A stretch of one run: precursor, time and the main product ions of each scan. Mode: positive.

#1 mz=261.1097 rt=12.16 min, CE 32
{"data": [[84.9598,55],[135.0137,100],[153.0251,65],[169.9254,43],[186.9288,30],[201.0445,48],[204.9385,42],[214.9608,54],[219.0907,28],[232.9714,34]]}

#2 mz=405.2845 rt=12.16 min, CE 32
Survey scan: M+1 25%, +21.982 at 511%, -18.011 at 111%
{"data": [[86.0199,48],[277.2162,100],[380.3694,52]]}

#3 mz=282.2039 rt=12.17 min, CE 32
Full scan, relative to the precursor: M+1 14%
{"data": [[250.1779,100],[253.8804,2],[282.2064,62]]}

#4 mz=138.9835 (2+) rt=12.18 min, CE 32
{"data": [[65.1501,91],[164.3149,99],[263.0293,100]]}

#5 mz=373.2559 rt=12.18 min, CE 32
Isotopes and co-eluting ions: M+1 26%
{"data": [[65.9204,1],[80.9484,1],[216.1775,1],[232.2034,1],[373.2575,100]]}

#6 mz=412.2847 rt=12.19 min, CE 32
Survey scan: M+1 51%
{"data": [[100.1127,51],[142.9376,100],[216.1350,41],[412.2789,79]]}

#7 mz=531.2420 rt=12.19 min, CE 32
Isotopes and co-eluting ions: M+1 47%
{"data": [[123.0415,100],[137.0573,95],[372.1108,60],[400.0202,63],[506.5665,65],[531.2371,86]]}

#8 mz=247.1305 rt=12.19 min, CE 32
{"data": [[84.9597,30],[158.9287,28],[171.0073,29],[184.9107,41],[189.0162,38],[219.0267,68],[219.0913,33],[232.9294,45],[233.0419,63],[247.1304,100]]}

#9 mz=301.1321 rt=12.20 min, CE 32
{"data": [[84.9600,31],[155.0384,34],[173.0498,47],[175.0455,100],[187.0054,22],[193.0544,57],[254.8477,22],[255.1278,40],[269.1099,24],[287.1185,80]]}

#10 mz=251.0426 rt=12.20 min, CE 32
{"data": [[98.9847,41],[143.0008,23],[161.0107,59],[173.0114,73],[188.9707,51],[206.9796,100],[218.9799,35],[219.0189,27],[219.0594,25],[236.9896,63]]}

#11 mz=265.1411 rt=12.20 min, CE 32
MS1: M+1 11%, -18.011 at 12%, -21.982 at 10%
{"data": [[84.9589,56],[96.9377,33],[146.9729,46],[202.9819,73],[220.9941,100],[221.1516,100],[227.9488,43],[232.9916,60],[237.9068,77],[251.0029,71]]}

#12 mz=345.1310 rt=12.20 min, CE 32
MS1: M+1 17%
{"data": [[84.9579,2],[202.8740,3],[203.0305,5],[255.1248,2],[278.9398,2],[281.1084,2],[296.9540,8],[299.1164,3],[314.9630,4],[345.1299,100]]}

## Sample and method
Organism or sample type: Homo sapiens
MS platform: Thermo Q Exactive HF-X Orbitrap
Material: NIST SRM 1950 blood plasma
Run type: standard
Sample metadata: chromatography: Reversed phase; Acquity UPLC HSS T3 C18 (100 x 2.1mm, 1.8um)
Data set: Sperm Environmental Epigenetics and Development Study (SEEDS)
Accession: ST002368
